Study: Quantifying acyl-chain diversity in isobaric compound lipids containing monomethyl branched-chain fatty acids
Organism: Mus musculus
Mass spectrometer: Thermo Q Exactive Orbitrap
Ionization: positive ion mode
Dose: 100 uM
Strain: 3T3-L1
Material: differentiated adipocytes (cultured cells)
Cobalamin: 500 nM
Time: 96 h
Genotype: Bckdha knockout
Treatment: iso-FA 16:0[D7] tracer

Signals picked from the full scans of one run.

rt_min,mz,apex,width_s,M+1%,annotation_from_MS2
14.58,803.542,4.4e6,17,55,
15.26,822.752,6.5e6,2,54,TG 48:1; C51H96O6 [M+NH4]+
15.26,820.738,5.6e6,2,56,C51H98NO6+
15.26,848.768,5.3e6,2,53,C53H98O6 [M+NH4]+
15.26,850.783,4.0e6,2,51,
15.44,822.752,8.3e6,2,53,TG 48:1; C51H96O6 [M+NH4]+
15.44,820.737,6.7e6,2,55,TG 48:2; C51H94O6 [M+NH4]+
15.44,848.768,6.0e6,2,60,
15.44,850.783,4.3e6,2,56,
15.55,391.284,5.7e7,192,27,
15.55,436.341,3.7e7,138,28,
15.55,413.265,2.4e7,175,25,
15.55,279.159,7.1e6,191,16,C16H23O4+
15.62,803.542,5.9e6,90,52,
15.78,822.753,5.6e6,2,53,TG 48:1; C51H96O6 [M+NH4]+
15.78,820.738,4.7e6,2,57,
15.78,848.768,4.0e6,2,58,C53H102NO6+
16.61,822.753,4.7e6,1,53,TG 48:1; C51H96O6 [M+NH4]+
16.67,478.388,4.6e6,244,32,C29H52NO4+
16.68,464.373,4.9e6,243,33,C28H50NO4+
16.85,822.753,4.2e6,3,55,TG 48:1; C51H96O6 [M+NH4]+
17.62,778.537,4.7e6,7,48,PC 36:6; C44H76NO8P [M+H]+
17.78,447.346,4.2e6,42,32,
17.90,492.404,4.4e6,236,-,C30H54NO4+
18.00,822.753,5.8e6,3,53,
18.00,848.769,4.4e6,3,59,
18.00,820.738,4.2e6,3,57,
18.16,704.522,1.1e7,8,43,C38H75NO8P+
18.20,723.541,5.1e6,6,46,C39H77N2NaO6P+
18.21,701.558,2.3e7,7,44,SM 34:2;O2; C39H77N2O6P [M+H]+
18.23,737.580,7.4e6,7,41,
18.26,730.537,1.9e8,6,45,C40H77NO8P+
18.26,752.519,1.9e7,8,45,C40H76NNaO8P+
18.32,780.553,2.4e7,7,49,C44H78NO8P [M+H]+
18.34,762.506,6.5e6,6,46,C43H73NO8P+
18.40,787.597,5.2e6,7,50,
18.51,756.553,1.5e7,8,48,
18.54,688.491,2.0e7,7,43,
18.60,738.506,1.2e7,8,46,C41H73NO8P+
18.61,780.553,5.1e7,6,49,C44H78NO8P [M+H]+
18.61,689.558,9.0e6,7,40,
18.61,802.535,5.8e6,7,59,C44H78NO8P [M+Na]+
18.64,806.568,1.1e7,8,52,C46H81NO8P+
18.67,599.503,4.1e6,7,43,C39H67O4+
18.69,718.537,8.2e6,8,39,
18.72,625.518,4.4e6,8,45,C41H69O4+
18.74,719.569,6.6e6,7,46,C39H79N2O7P [M+H]+
18.76,744.553,6.6e6,7,48,C41H78NO8P [M+H]+
18.88,713.581,1.9e7,6,41,
18.88,738.506,6.8e6,6,48,C41H73NO8P+
18.91,710.618,8.5e6,6,44,
18.91,764.521,4.5e6,8,45,C43H75NO8P+
18.97,761.578,1.5e7,8,46,
18.97,746.640,7.5e6,7,44,
18.98,739.597,2.0e8,7,45,
18.98,806.568,3.7e7,6,51,C46H81NO8P+
18.98,738.591,5.1e6,7,-,
19.01,756.552,1.7e7,7,46,
19.01,832.584,7.2e6,8,54,PC 40:7; C48H82NO8P [M+H]+
19.03,789.612,2.7e7,7,48,
19.04,771.566,4.1e6,7,46,
19.08,706.537,4.3e7,7,42,PC 30:0; C38H76NO8P [M+H]+
19.08,764.557,1.1e7,6,48,PC O-36:6; C44H78NO7P [M+H]+
19.10,725.556,1.5e7,5,47,
19.10,790.574,3.9e6,6,46,C46H81NO7P+
19.11,703.574,3.3e8,7,44,
19.11,1406.141,5.1e6,4,96,
19.13,1435.120,1.1e7,5,89,
19.16,729.556,5.6e6,7,49,
19.17,732.553,9.2e8,7,46,
19.17,1464.099,3.0e7,6,91,
19.17,765.612,1.4e7,9,49,
19.17,754.534,1.0e7,10,40,
19.19,1490.115,1.5e7,7,95,
19.21,1514.114,7.2e6,6,93,
19.23,758.568,3.1e8,9,47,C42H81NO8P+
19.23,782.568,1.7e8,7,49,
19.23,1540.131,5.3e6,6,103,
19.24,764.521,1.7e7,6,47,C43H75NO8P+
19.24,697.550,5.1e6,7,39,
19.26,808.584,5.4e7,8,52,
19.27,790.537,7.8e6,7,46,C45H77NO8P+
19.29,747.566,5.0e6,6,47,
19.30,729.590,1.3e7,7,45,SM 36:2;O2; C41H81N2O6P [M+H]+
19.34,727.597,7.1e6,7,43,
19.37,722.512,2.3e7,7,46,C41H73NO7P+
19.37,780.550,5.6e6,16,46,C42H80NO8P [M+Na]+
19.39,748.527,9.8e6,8,48,C43H75NO7P+
19.42,700.572,9.4e6,7,45,HexCer 34:1;O2; C40H77NO8 [M+H]+
19.42,682.561,5.3e6,7,47,
19.42,722.553,4.8e6,7,49,
19.43,784.584,3.6e7,9,49,
19.43,790.573,8.4e6,8,51,PC O-38:7; C46H80NO7P [M+H]+
19.44,690.506,3.1e7,7,42,
19.44,791.628,4.0e6,9,46,
19.46,770.568,6.5e6,6,46,C43H81NO8P+
19.46,723.602,4.2e6,6,40,
19.47,740.522,3.6e7,6,45,C41H75NO8P+
19.47,716.522,3.6e7,7,42,C39H75NO8P+
19.47,773.617,7.4e6,5,50,
19.49,705.590,3.4e7,7,45,SM 34:0;O2; C39H81N2O6P [M+H]+
19.50,766.537,2.1e7,8,49,C43H77NO8P+
19.52,436.342,1.4e7,32,28,
19.52,755.571,7.1e6,7,44,
19.55,720.553,1.3e7,6,46,PC 31:0; C39H78NO8P [M+H]+
19.56,753.612,8.9e6,7,45,
19.57,808.584,4.2e7,7,50,
19.57,627.534,1.3e7,7,46,
19.60,748.656,1.1e8,7,44,
19.60,747.649,5.1e6,7,-,
19.60,770.638,3.9e6,7,43,
19.62,577.518,5.8e6,7,37,C37H69O4+
19.62,509.503,4.1e6,8,36,C32H65N2O2+
19.63,746.569,3.6e7,8,45,
19.65,772.584,1.1e7,7,57,C43H82NO8P [M+H]+
19.66,766.573,5.4e7,7,48,PC O-36:5; C44H80NO7P [M+H]+
19.66,716.558,3.1e7,7,43,PC O-32:2; C40H78NO7P [M+H]+
19.67,792.590,2.1e7,7,54,PC O-38:6; C46H82NO7P [M+H]+
19.67,791.628,9.8e6,7,47,
19.67,513.536,7.5e6,6,33,
19.67,531.547,4.1e6,6,35,
19.69,748.527,2.6e7,8,49,
19.72,774.542,8.1e6,9,56,C45H77NO7P+
19.77,731.571,3.5e7,6,42,
19.77,681.555,5.6e6,7,48,
19.77,698.511,4.2e6,7,42,C39H73NO7P+
19.79,718.574,1.6e7,8,45,PC O-32:1; C40H80NO7P [M+H]+
19.79,757.586,1.2e7,7,47,
19.79,1482.219,7.4e6,5,78,
19.80,741.613,4.6e8,7,46,
19.80,740.607,1.2e7,7,-,
19.80,744.588,6.1e6,9,51,
19.80,1508.235,4.2e6,6,87,
19.82,794.604,1.9e7,7,58,PC O-38:5; C46H84NO7P [M+H]+
19.82,768.590,1.5e7,7,51,
19.83,766.537,3.5e7,7,46,
19.83,763.594,1.8e7,8,-,
19.83,742.578,7.1e6,9,51,
19.84,767.628,2.4e8,8,47,
19.84,680.479,1.5e7,6,47,
19.84,722.527,6.1e6,7,48,
19.84,766.621,5.1e6,8,-,
19.84,1342.926,4.3e6,4,88,
19.84,327.077,4.1e6,7,24,
19.86,663.453,2.2e8,6,47,
19.86,764.573,1.5e8,8,56,
19.86,784.584,1.3e8,6,49,
19.86,750.555,1.3e8,9,50,
19.86,810.599,4.2e7,7,52,PC 38:4; C46H84NO8P [M+H]+
19.86,708.511,2.9e7,7,48,
19.86,736.543,2.5e7,7,53,
19.86,789.609,1.3e7,6,50,
19.86,806.565,5.9e6,5,54,
19.86,778.589,4.1e6,7,41,
19.89,834.600,3.7e7,5,54,C48H85NO8P+
19.89,738.649,4.4e6,6,46,
19.92,724.527,1.3e8,6,46,C41H75NO7P+
19.92,674.511,2.6e7,6,39,
19.92,817.643,9.3e6,6,47,
19.93,700.527,8.8e6,8,39,C39H75NO7P+
19.96,752.548,6.4e6,5,-,
19.97,734.569,2.5e8,7,44,
19.97,776.558,4.4e6,8,51,C45H79NO7P+
19.97,756.551,3.8e6,7,44,
19.99,1494.146,8.1e6,6,87,
20.03,786.599,1.6e8,8,50,C44H85NO8P+
20.04,1546.177,8.1e6,7,101,
20.04,547.471,4.5e6,7,42,C35H63O4+
20.06,760.584,7.0e8,9,48,C42H82NO8P [M+H]+
20.06,731.605,4.7e7,6,44,SM 36:1;O2; C41H83N2O6P [M+H]+
20.06,1520.162,1.7e7,9,96,
20.06,582.508,1.3e7,6,38,DG 32:2; C35H64O5 [M+NH4]+
20.06,311.257,5.5e6,6,23,C19H35O3+
20.07,782.566,1.2e7,13,51,C42H82NNaO8P+
20.09,1570.177,5.6e6,5,98,
20.09,742.538,5.1e6,10,48,C41H77NO8P+
20.10,810.599,1.0e8,8,53,C46H84NO8P [M+H]+
20.10,768.552,3.8e6,10,48,
20.12,725.581,4.5e6,9,49,
20.13,792.553,1.4e7,7,52,C45H79NO8P+
20.15,836.615,1.0e7,7,56,
20.15,794.627,8.2e6,5,55,
20.16,520.508,2.0e7,5,36,Cer 34:1;O2; C34H67NO3 [M+H-H2O]+
20.16,732.554,1.0e7,4,45,
20.16,775.597,8.8e6,6,46,
20.16,741.613,6.7e6,3,49,
20.16,822.753,6.0e6,4,53,
20.16,758.569,5.5e6,5,46,
20.16,629.550,5.1e6,7,51,
20.16,848.769,4.7e6,6,-,
20.16,850.784,4.1e6,5,58,
20.16,820.737,4.1e6,5,59,
20.18,538.519,1.1e7,5,37,Cer 34:1;O2; C34H67NO3 [M+H]+
20.18,734.677,4.2e6,7,43,
20.22,757.621,5.7e6,7,47,SM 38:2;O2; C43H85N2O6P [M+H]+
20.23,748.583,4.1e6,7,51,
20.25,725.618,2.5e7,7,44,
20.25,750.543,6.2e6,6,48,C43H77NO7P+
20.26,744.553,1.8e7,7,47,
20.26,768.588,1.7e7,7,48,PC O-36:4; C44H82NO7P [M+H]+
20.29,794.604,6.5e6,8,48,C46H84NO7P [M+H]+
20.31,718.538,4.1e7,8,42,PE 34:1; C39H76NO8P [M+H]+
20.33,768.554,7.6e7,6,49,
20.35,733.587,4.5e6,7,45,
20.36,727.633,1.4e7,6,44,
20.36,794.569,7.0e6,7,51,C45H81NO8P+
20.36,753.649,6.5e6,7,42,
20.36,790.535,3.9e6,8,47,
20.39,796.620,5.3e6,7,52,
20.41,812.616,1.5e7,9,50,PC 38:3; C46H86NO8P [M+H]+
20.42,718.574,2.6e7,7,45,PC O-32:1; C40H80NO7P [M+H]+
20.42,770.605,5.4e6,10,54,
20.44,744.589,1.8e7,9,47,
20.44,774.600,1.5e7,8,49,
20.49,794.605,4.0e6,6,48,PC O-38:5; C46H84NO7P [M+H]+
20.52,746.605,2.9e7,7,45,
20.52,726.543,2.3e7,6,48,
20.52,752.558,1.5e7,8,47,
20.52,720.589,1.1e7,6,42,
20.52,776.558,4.0e6,7,55,C45H79NO7P+
20.54,537.535,8.7e7,6,38,
20.54,638.655,4.9e7,6,44,
20.54,624.640,3.9e7,6,43,
20.54,610.624,1.0e7,6,43,C38H80N3O2+
20.54,582.593,9.6e6,6,38,
20.54,709.587,4.0e6,7,49,
20.55,559.517,4.2e6,7,35,
20.55,772.620,4.0e6,7,44,PC O-36:2; C44H86NO7P [M+H]+
20.56,624.520,1.2e7,8,42,
20.61,769.644,3.9e7,6,46,
20.61,791.626,4.4e6,6,50,
20.64,795.659,1.1e7,7,46,
20.65,812.616,3.2e7,7,51,PC 38:3; C46H86NO8P [M+H]+
20.67,596.524,7.3e6,6,38,
20.68,591.568,5.4e6,7,38,
20.70,702.543,1.5e7,8,45,C39H76NO7P [M+H]+
20.70,728.558,7.0e6,8,45,C41H79NO7P+
20.71,436.342,1.4e7,108,29,
20.74,752.558,2.2e7,6,49,
20.75,814.627,5.0e6,13,46,PC 38:2; C46H88NO8P [M+H]+
20.77,762.600,3.3e7,6,49,PC 34:0; C42H84NO8P [M+H]+
20.80,788.616,2.4e8,6,50,PC 36:1; C44H86NO8P [M+H]+
20.81,810.597,2.0e7,7,47,C44H86NNaO8P+
20.81,785.653,4.1e6,6,47,C45H90N2O6P+
20.83,796.584,4.1e6,6,49,C45H83NO8P+
20.84,584.524,2.0e7,6,38,DG 32:1; C35H66O5 [M+NH4]+
20.84,549.487,1.1e7,6,39,C35H66O5 [M+H-H2O]+
20.84,313.273,5.7e6,6,23,C19H37O3+
20.85,610.540,1.5e7,6,42,
20.85,589.480,1.3e7,6,40,
20.85,311.258,7.5e6,6,20,C19H35O3+
20.85,575.503,4.1e6,7,41,
20.87,770.569,1.8e7,7,50,
20.87,615.495,6.9e6,7,42,
20.88,759.637,1.2e7,7,48,C43H87N2O6P [M+H]+
20.91,811.668,2.1e7,6,53,
20.93,833.650,4.1e6,8,52,
21.00,548.540,3.9e6,6,38,Cer 36:1;O2; C36H71NO3 [M+H-H2O]+
21.01,746.569,2.2e7,6,48,
21.01,785.653,1.1e7,6,49,C45H90N2O6P+
21.04,754.574,4.6e6,7,47,C43H81NO7P+
21.14,413.266,9.6e6,63,27,
21.17,633.579,7.7e6,6,44,
21.22,652.551,6.6e7,6,44,
21.22,680.582,1.5e7,6,44,
21.22,657.506,1.4e7,6,43,
21.22,708.613,4.1e6,6,42,
21.25,754.574,6.0e6,6,50,C43H81NO7P+
21.34,626.535,2.6e7,7,44,
21.34,631.490,4.3e6,13,44,
21.37,565.566,1.0e8,7,41,
21.37,666.687,6.0e7,7,47,
21.37,652.671,4.1e7,7,46,
21.37,638.655,9.9e6,7,42,
21.37,610.624,9.3e6,7,43,
21.37,587.548,8.4e6,8,38,
21.41,624.555,4.5e6,5,40,
21.41,598.539,4.4e6,6,37,
21.48,813.684,4.0e7,7,53,C47H94N2O6P+
21.50,835.666,1.2e7,7,54,C47H93N2NaO6P+
21.56,617.511,1.2e7,7,41,
21.56,591.496,7.2e6,6,41,
21.56,551.503,4.3e6,6,41,C35H67O4+
21.57,612.556,1.3e7,6,45,DG 34:1; C37H70O5 [M+NH4]+
21.57,313.273,6.5e6,5,18,C19H37O3+
21.57,662.572,6.2e6,6,45,C41H76NO5+
21.57,464.373,5.8e6,234,30,C28H50NO4+
21.57,638.572,5.5e6,6,41,C39H76NO5+
21.57,577.519,5.4e6,6,41,C37H69O4+
21.57,339.289,4.4e6,6,23,C21H39O3+
21.57,586.540,4.1e6,5,45,DG 32:0; C35H68O5 [M+NH4]+
21.60,787.669,1.9e7,6,49,
21.60,809.651,4.9e6,6,47,
21.66,832.664,5.0e6,6,57,C48H91NNaO8+
21.67,596.598,7.0e6,6,40,C38H78NO3+
21.73,813.685,1.1e7,8,56,SM 42:2;O2; C47H93N2O6P [M+H]+
21.76,806.648,4.8e6,7,52,
21.76,784.666,4.1e6,6,50,HexCer 40:1;O2; C46H89NO8 [M+H]+
21.78,661.610,2.5e7,6,44,
21.78,689.642,5.2e6,6,48,
21.78,666.566,4.3e6,7,42,
21.88,635.595,4.6e6,12,40,
21.91,685.537,7.2e6,7,50,
21.91,708.613,6.8e6,7,50,
21.92,680.582,4.4e7,6,47,C41H78NO6+
21.93,654.567,1.3e8,6,44,C39H72O6 [M+NH4]+
21.93,682.596,2.1e7,7,43,
21.93,659.521,1.8e7,7,43,
21.93,628.551,1.5e7,11,40,C37H70O6 [M+NH4]+
21.93,724.644,5.3e6,6,49,
21.95,710.628,6.6e6,7,46,
21.95,696.613,5.6e6,7,45,
22.08,593.598,4.4e7,6,42,
22.08,694.718,2.8e7,6,48,
22.08,680.702,1.8e7,6,49,
22.08,647.459,7.2e6,6,49,
22.08,666.687,4.1e6,6,46,
22.17,668.582,6.6e6,10,45,TG 37:1; C40H74O6 [M+NH4]+
22.25,815.700,1.5e7,7,52,SM 42:1;O2; C47H95N2O6P [M+H]+
22.27,837.682,4.1e6,7,53,
22.31,630.618,5.1e6,5,44,Cer 42:2;O2; C42H81NO3 [M+H-H2O]+
22.31,648.629,4.9e6,6,47,Cer 42:2;O2; C42H81NO3 [M+H]+
22.37,834.679,6.9e6,5,56,C48H93NNaO8+
22.38,812.697,6.0e6,5,56,HexCer 42:1;O2; C48H93NO8 [M+H]+
22.41,689.642,1.4e7,6,47,
22.43,734.629,5.1e6,8,51,TG 42:3; C45H80O6 [M+NH4]+
22.44,663.626,1.6e7,6,42,
22.54,708.614,1.4e7,7,52,TG 40:2; C43H78O6 [M+NH4]+
22.56,624.629,4.3e6,7,43,
22.57,682.598,6.6e7,6,47,C41H76O6 [M+NH4]+
22.57,687.553,9.5e6,7,46,C41H76O6 [M+Na]+
22.57,710.628,8.9e6,7,50,
22.60,656.582,6.6e7,6,45,C39H74O6 [M+NH4]+
22.60,661.537,8.2e6,6,41,
22.60,383.315,4.2e6,6,21,C23H43O4+
22.75,743.689,1.0e7,7,49,
22.80,717.673,7.0e6,12,47,
22.80,696.614,4.8e6,8,46,C42H82NO6+
22.88,736.645,2.8e7,8,51,
22.88,741.600,5.4e6,8,48,
22.93,762.660,2.2e7,12,52,TG 44:3; C47H84O6 [M+NH4]+
22.93,767.615,4.4e6,10,52,
22.95,738.656,4.4e6,17,39,
22.96,710.629,2.2e7,13,48,TG 40:1; C43H80O6 [M+NH4]+
23.07,632.633,6.7e6,6,48,Cer 42:1;O2; C42H83NO3 [M+H-H2O]+
23.07,650.644,6.4e6,6,49,Cer 42:1;O2; C42H83NO3 [M+H]+
23.07,788.675,5.2e6,9,56,C49H90NO6+
23.09,684.613,2.2e7,6,48,TG 38:0; C41H78O6 [M+NH4]+
23.09,712.638,4.3e6,14,35,
23.15,699.595,6.4e6,8,47,
23.18,492.404,4.6e6,234,-,C30H54NO4+
23.20,776.675,1.6e7,13,55,TG 45:3; C48H86O6 [M+NH4]+
23.20,750.660,1.4e7,9,52,C46H88NO6+
23.22,752.748,6.4e6,7,51,
23.22,724.644,5.3e6,10,52,TG 41:1; C44H82O6 [M+NH4]+
23.34,771.720,3.8e7,9,51,
23.34,799.750,4.3e6,10,52,
23.39,745.704,3.1e7,8,50,
23.40,719.689,4.0e6,11,48,
23.41,795.627,1.6e7,4,59,
23.41,812.654,1.5e7,5,60,
23.41,798.738,4.2e6,14,-,
23.47,769.631,1.0e7,12,55,
23.49,790.691,3.0e8,7,55,TG 46:3; C49H88O6 [M+NH4]+
23.49,764.676,1.5e8,9,54,
23.49,874.785,6.7e6,9,73,C55H104NO6+
23.49,834.752,6.4e6,9,61,
23.49,519.440,6.2e6,7,34,C33H59O4+
23.49,848.767,4.8e6,9,56,C53H102NO6+
23.49,547.471,3.8e6,8,47,C35H63O4+
23.50,795.646,2.4e7,9,55,
23.50,818.721,1.8e7,14,58,
23.50,860.769,1.0e7,7,59,
23.50,846.753,8.9e6,9,60,
23.50,832.738,5.9e6,9,58,
23.51,738.660,5.7e7,8,51,
23.51,797.735,7.8e6,14,-,
23.53,866.722,8.7e6,8,61,TG 52:7; C55H92O6 [M+NH4]+
23.54,743.615,3.9e6,9,51,
23.63,712.644,8.9e6,11,50,TG 40:0; C43H82O6 [M+NH4]+
23.64,816.707,4.3e7,8,56,
23.64,821.662,6.8e6,9,56,
23.66,759.720,8.9e6,9,51,
23.69,785.735,1.3e7,8,56,
23.70,413.266,4.0e6,22,-,
23.72,892.738,2.2e7,8,63,C57H98NO6+
23.72,897.693,4.0e6,8,63,
23.74,866.722,9.1e6,9,65,C55H96NO6+
23.79,778.691,8.2e7,10,54,TG 45:2; C48H88O6 [M+NH4]+
23.79,804.706,3.0e7,17,58,TG 47:3; C50H90O6 [M+NH4]+
23.79,752.676,2.9e7,9,52,TG 43:1; C46H86O6 [M+NH4]+
23.79,783.646,9.5e6,10,57,C48H88O6 [M+Na]+
23.79,809.662,4.1e6,9,51,
23.82,780.778,1.7e7,8,54,
23.83,842.722,1.6e7,17,56,C53H96NO6+
23.83,849.769,4.1e6,10,49,
23.89,754.763,4.8e6,10,48,
23.89,806.793,4.4e6,9,49,
23.95,868.738,3.3e7,8,61,
23.95,873.693,4.5e6,7,65,
